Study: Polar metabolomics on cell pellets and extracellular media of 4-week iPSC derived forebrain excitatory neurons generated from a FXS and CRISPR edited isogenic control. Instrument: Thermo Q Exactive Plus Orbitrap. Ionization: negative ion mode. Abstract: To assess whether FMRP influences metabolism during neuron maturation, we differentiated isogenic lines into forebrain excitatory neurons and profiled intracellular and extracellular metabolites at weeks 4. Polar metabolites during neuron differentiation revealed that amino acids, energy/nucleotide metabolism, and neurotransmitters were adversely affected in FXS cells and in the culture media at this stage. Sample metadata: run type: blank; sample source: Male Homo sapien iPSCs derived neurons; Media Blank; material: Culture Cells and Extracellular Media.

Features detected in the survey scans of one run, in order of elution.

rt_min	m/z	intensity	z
7.89	366.049	6.6e5	-
7.89	236.077	3.9e5	-
7.91	155.058	9.6e5	-
7.91	367.047	6.1e5	1
7.91	160.081	5.2e5	-
7.91	520.121	1.7e5	-
7.91	228.990	1.6e5	-
7.94	172.070	1.7e5	-
7.96	156.065	5.0e5	-
7.96	154.070	3.0e5	-
7.96	353.096	2.4e5	-
7.96	548.173	2.3e5	-
7.96	153.999	2.2e5	-
7.96	162.048	1.6e5	-
7.96	412.103	1.5e5	-
7.98	101.023	1.2e6	-
7.98	119.034	4.9e5	-
7.98	335.130	3.3e5	-
7.98	95.013	1.9e5	-
7.98	119.043	1.4e5	-
7.98	129.018	1.4e5	-
7.98	131.044	1.3e5	-
7.99	547.170	1.1e6	-
7.99	445.083	1.5e5	1
8.01	220.101	9.0e5	-
8.01	143.034	5.1e5	-
8.01	359.120	3.8e5	-
8.01	546.173	2.8e5	-
8.01	242.052	1.9e5	-
8.01	248.065	1.7e5	1
8.01	99.007	1.7e5	-
8.01	114.027	1.7e5	-
8.03	85.028	6.2e5	-
8.03	83.012	2.5e5	-
8.03	169.097	2.5e5	-
8.03	125.023	2.1e5	-
8.03	187.073	1.6e5	-
8.03	141.016	1.3e5	-
8.06	195.050	3.8e5	-
8.06	76.003	2.9e5	-
8.06	72.992	2.0e5	-
8.06	258.047	2.0e5	-
8.06	104.024	1.9e5	-
8.06	115.014	1.8e5	-
8.06	123.030	1.5e5	-
8.08	165.018	5.0e5	-
8.08	154.055	2.7e5	-
8.08	381.085	1.7e5	1
8.08	118.004	1.5e5	-
8.10	175.024	2.4e5	-
8.13	145.061	3.4e5	-
8.15	103.002	1.3e5	-
8.17	266.088	2.9e5	-
8.17	227.992	1.9e5	-
8.20	466.124	1.7e5	1
8.25	114.019	5.4e5	-
8.25	311.110	2.3e5	-
8.27	308.098	7.5e5	1
8.27	113.034	7.5e5	-
8.27	377.086	5.1e5	1
8.27	460.168	1.7e5	1
8.27	404.105	4.6e5	1
8.27	285.082	2.5e5	1
8.29	363.091	2.9e5	1
8.29	153.027	2.5e5	-
8.37	154.946	4.1e5	-
8.39	265.084	1.7e5	-
8.39	162.959	1.3e5	-
8.39	328.028	1.3e5	-
8.44	258.071	1.5e5	1
8.49	303.069	1.3e5	-
8.53	131.090	7.9e5	-
8.53	93.045	4.7e5	-
8.53	253.042	3.7e5	1
8.53	284.099	3.4e5	-
8.53	232.063	3.1e5	1
8.53	231.048	3.0e5	-
8.53	285.987	2.5e5	-
8.53	154.068	1.7e5	-
8.53	380.067	1.4e5	-
8.53	408.112	1.3e5	1
8.53	315.025	1.3e5	-
8.54	446.152	7.1e5	1
8.56	146.045	6.1e5	-
8.56	72.008	5.6e5	-
8.56	217.063	5.4e5	-
8.56	144.027	2.9e5	-
8.56	102.055	2.2e5	-
8.56	336.090	2.0e5	1
8.56	189.012	1.9e5	-
8.56	247.034	1.5e5	-
8.56	84.019	1.3e5	-
8.56	358.085	3.4e5	1
8.58	136.051	1.2e6	-
8.58	93.008	6.3e5	-
8.58	117.019	2.9e5	-
8.58	143.035	1.7e5	-
8.58	170.996	1.6e5	-
8.58	172.070	1.3e5	-
8.61	76.969	7.8e5	-
8.61	229.084	2.4e5	-
8.61	243.100	2.2e5	-
8.61	241.084	2.0e5	-
8.61	215.093	1.8e5	-
8.61	240.089	1.7e5	-
8.61	239.040	1.6e5	-
8.61	244.084	1.5e5	-
8.61	220.084	1.3e5	-
8.63	356.099	2.0e5	1
8.68	144.014	1.7e5	-
8.70	131.082	1.5e5	-
8.72	136.043	7.8e5	-
8.72	132.029	5.8e5	-
8.72	94.003	3.5e5	-
8.75	117.020	2.4e5	-
8.84	216.036	1.5e5	-
8.87	176.043	4.5e5	-
8.87	173.957	2.0e5	-
8.89	100.984	1.8e5	-
8.92	154.946	5.9e5	-
8.92	162.959	2.6e5	-
8.92	208.934	1.3e5	-
8.94	294.084	1.2e6	1
8.94	232.925	2.4e5	-
8.94	174.954	1.4e5	-
8.97	143.035	1.4e5	-
8.99	87.007	1.1e6	-
8.99	74.992	1.7e5	-
8.99	176.027	1.4e5	-
8.99	377.086	2.0e5	-
9.04	404.105	2.0e5	-
9.07	243.049	1.6e5	1
9.09	90.970	2.0e5	-
9.09	212.000	1.3e5	-
9.13	136.051	1.0e6	-
9.13	370.087	2.3e5	1
9.13	535.153	2.3e5	1
9.13	168.041	1.3e5	-
9.18	406.043	2.1e5	1
9.18	185.154	1.3e5	-
9.19	392.132	4.4e5	1
9.21	384.061	5.2e5	-
9.21	117.020	3.4e5	-
9.21	154.995	1.6e5	-
9.23	374.987	5.5e5	-
9.23	103.039	1.8e5	-
9.23	373.991	1.4e5	-
9.26	239.017	5.6e5	1
9.28	72.992	8.8e5	-
9.28	135.067	5.6e5	-
9.28	158.072	4.4e5	-
9.28	185.046	3.8e5	-
9.28	71.012	3.1e5	-
9.28	189.041	3.1e5	-
9.28	207.088	3.1e5	-
9.28	187.073	2.7e5	-
9.28	455.042	1.4e5	-
9.28	129.045	1.3e5	-
9.28	259.095	2.1e5	-
9.28	256.096	1.4e5	-
9.30	198.078	1.2e6	-
9.30	111.019	1.1e6	-
9.30	146.071	1.1e6	-
9.30	216.089	1.1e6	-
9.30	184.062	1.1e6	-
9.30	164.046	1.1e6	-
9.30	150.030	1.1e6	-
9.30	152.046	1.1e6	-
9.30	138.066	1.1e6	-
9.30	190.073	1.0e6	-
9.30	120.019	1.0e6	-
9.30	135.055	1.0e6	-
9.30	97.039	1.0e6	-
9.30	123.019	1.0e6	-
9.30	201.078	9.8e5	-
9.30	228.089	9.2e5	-
9.30	174.067	9.0e5	-
9.30	158.046	8.8e5	-
9.30	139.050	8.8e5	-
9.30	166.061	8.8e5	-
9.30	210.078	8.7e5	-
9.30	138.030	8.6e5	-
9.30	108.056	8.6e5	-
9.30	135.030	8.3e5	-
9.30	147.030	8.2e5	-
9.30	183.067	8.1e5	-
9.30	188.057	7.9e5	-
9.30	178.061	7.9e5	-
9.30	191.057	7.8e5	-
9.30	159.030	7.7e5	-
9.30	134.071	7.4e5	-
9.30	89.013	7.2e5	-
9.30	161.082	6.9e5	-
9.30	174.078	6.9e5	-
9.30	76.003	6.9e5	-
9.30	196.062	6.8e5	-
9.30	185.083	6.8e5	-
9.30	156.056	6.6e5	-
9.30	118.004	6.5e5	-
9.30	205.073	6.3e5	-
9.30	94.029	6.3e5	-
9.30	212.094	6.2e5	-
9.30	140.046	6.0e5	-
9.30	119.060	6.0e5	-
9.30	203.093	6.0e5	-
9.30	158.035	6.0e5	-
9.30	165.077	5.9e5	-
9.30	162.078	5.9e5	-
9.30	193.072	5.7e5	-
9.30	142.040	5.7e5	-
9.30	200.057	5.7e5	-
9.30	164.082	5.5e5	-
9.30	143.035	5.5e5	-
9.30	104.024	5.5e5	-
9.30	203.057	5.4e5	-
9.30	155.035	5.4e5	-
9.30	169.051	5.2e5	-
9.30	230.105	5.1e5	-
9.30	135.019	5.0e5	-
9.30	226.073	5.0e5	-
9.30	127.050	5.0e5	-
9.30	162.030	5.0e5	-
9.30	243.100	4.8e5	-
9.30	255.100	4.8e5	-
9.30	176.057	4.7e5	-
9.30	241.084	4.7e5	-
9.30	172.051	4.7e5	-
9.30	98.035	4.6e5	-
9.30	151.062	4.6e5	-
9.30	176.082	4.6e5	-
9.30	170.046	4.5e5	-
9.30	242.105	4.5e5	-
9.30	232.084	4.4e5	-
9.30	137.046	4.4e5	-
9.30	190.062	4.3e5	-
9.30	199.073	4.3e5	-
9.30	177.041	4.2e5	-
9.30	217.073	4.2e5	-
9.30	239.105	4.1e5	-
9.30	149.035	4.1e5	-
9.30	180.077	4.0e5	-
9.30	182.047	4.0e5	-
9.30	213.078	3.9e5	-
9.30	212.057	3.8e5	-
9.30	188.094	3.8e5	-
9.30	100.003	3.8e5	-
9.30	144.019	3.7e5	-
9.30	218.068	3.7e5	-
9.30	244.084	3.6e5	-
9.30	219.088	3.5e5	-
9.30	94.040	3.5e5	-
9.30	115.029	3.4e5	-
9.30	119.035	3.3e5	-
9.30	165.041	3.2e5	-
9.30	192.077	3.2e5	-
9.30	218.104	3.1e5	-
9.30	181.051	3.0e5	-
9.30	153.030	3.0e5	-
9.30	115.050	3.0e5	-
9.30	141.030	3.0e5	-
9.30	168.041	2.9e5	-
9.30	108.032	2.9e5	-
9.30	253.085	2.9e5	-
9.30	182.056	2.8e5	-
9.30	197.083	2.8e5	-
9.30	139.014	2.7e5	-
9.30	220.084	2.7e5	-
9.30	178.073	2.7e5	-
9.30	217.084	2.6e5	-
9.30	141.066	2.6e5	-
9.30	234.100	2.5e5	-
9.30	149.082	2.5e5	-
9.30	201.089	2.4e5	-
9.30	215.068	2.4e5	-
9.30	125.071	2.3e5	-
9.30	258.100	2.3e5	-
9.30	214.109	2.2e5	-
9.30	195.067	2.1e5	-
9.30	194.056	2.1e5	-
9.30	168.077	2.1e5	-
9.30	271.095	2.1e5	-
9.30	294.112	2.1e5	-
9.30	167.057	2.0e5	-
9.30	242.068	2.0e5	-
9.30	192.041	2.0e5	-
9.30	96.044	1.9e5	-
9.30	253.121	1.9e5	-
9.30	285.111	1.9e5	-
9.30	112.003	1.9e5	-
9.30	206.068	1.9e5	-
9.30	192.089	1.8e5	-
9.30	154.025	1.8e5	-
9.30	126.055	1.8e5	-
9.30	278.116	1.8e5	-
9.30	204.077	1.8e5	-
9.30	221.068	1.8e5	-
9.30	222.078	1.8e5	-
9.30	257.079	1.7e5	-
9.30	208.062	1.7e5	-
9.30	119.048	1.7e5	-
9.30	129.030	1.7e5	-
9.30	248.079	1.7e5	-
9.30	179.093	1.7e5	-
9.30	190.081	1.6e5	-
9.30	245.079	1.5e5	-
9.30	271.132	1.5e5	-
9.30	283.095	1.4e5	-
9.30	127.014	1.4e5	-
9.30	279.100	1.3e5	-
9.30	228.053	1.3e5	-
9.30	233.068	1.3e5	-
9.30	290.116	1.3e5	-
9.35	96.008	6.8e5	-
9.35	151.050	6.6e5	-
9.35	230.068	4.1e5	-
9.35	146.046	3.2e5	-
9.35	220.084	2.9e5	-
9.35	186.042	2.5e5	-
9.35	193.019	2.3e5	-
9.35	152.082	2.2e5	-
9.35	185.057	2.1e5	-
9.35	239.069	1.8e5	-
9.35	256.084	1.7e5	-
9.35	287.127	1.6e5	-
9.35	296.127	1.5e5	-
9.35	156.041	1.5e5	-
9.35	297.111	1.5e5	-
9.35	308.127	1.4e5	-
9.35	244.120	1.4e5	-
9.35	223.083	1.4e5	-
9.37	187.098	1.9e5	-
9.37	146.024	1.3e5	-
9.38	266.116	1.5e5	-
9.40	397.069	5.1e5	-
9.40	176.046	4.3e5	-
9.40	134.046	3.9e5	-
9.40	193.047	3.1e5	-
9.40	267.100	2.3e5	-
9.40	151.070	1.9e5	-
9.40	238.085	1.5e5	-
9.40	265.085	1.4e5	-
9.40	254.105	1.5e5	-
9.42	72.992	1.1e6	-
9.42	163.024	9.8e5	-
9.42	71.013	5.7e5	-
9.42	73.028	4.0e5	-
9.42	224.094	2.8e5	1
9.42	296.013	2.2e5	-
9.42	281.116	1.8e5	-
9.44	85.028	9.7e5	-
9.44	603.091	9.1e5	1
9.44	157.013	8.1e5	-
9.44	297.009	7.4e5	-
9.44	121.029	5.1e5	-
9.44	429.035	4.3e5	1
9.44	841.111	4.1e5	-
9.44	95.013	3.3e5	-
9.44	413.075	2.1e5	-
9.44	411.024	1.9e5	1
9.44	626.090	1.9e5	-
9.44	819.118	1.8e5	-
9.44	99.055	1.6e5	-
9.44	641.060	1.5e5	-
9.44	128.932	1.5e5	-
9.44	170.996	1.3e5	-
9.47	86.023	1.2e6	-
9.47	111.055	1.1e6	-
9.47	425.035	4.7e5	1
9.47	115.014	4.7e5	-
9.47	191.019	4.6e5	-
9.47	99.008	2.6e5	-
9.47	619.069	2.0e5	-
9.47	84.044	1.5e5	-
9.47	625.086	8.9e5	-
9.49	214.073	9.1e5	-
9.49	225.089	7.7e5	-
9.49	199.062	5.0e5	-
9.49	229.084	4.4e5	-
9.49	237.089	4.3e5	-
9.49	117.045	4.1e5	-
9.49	186.067	3.5e5	-
9.49	129.018	3.5e5	-
9.49	114.027	3.5e5	-
9.49	227.068	3.0e5	-
9.49	223.074	3.0e5	-
9.49	119.043	2.9e5	-
9.49	160.070	2.9e5	-
9.49	269.116	2.7e5	-
9.49	135.038	2.6e5	-
9.49	251.105	2.4e5	-
9.49	215.057	2.4e5	-
9.49	231.100	2.3e5	-
9.49	193.121	2.3e5	-
9.49	273.111	2.1e5	-
9.49	249.090	2.0e5	-
9.49	226.110	1.9e5	-
9.49	216.052	1.9e5	-
9.49	149.071	1.9e5	-
9.49	170.072	1.8e5	-
9.49	270.111	1.8e5	-
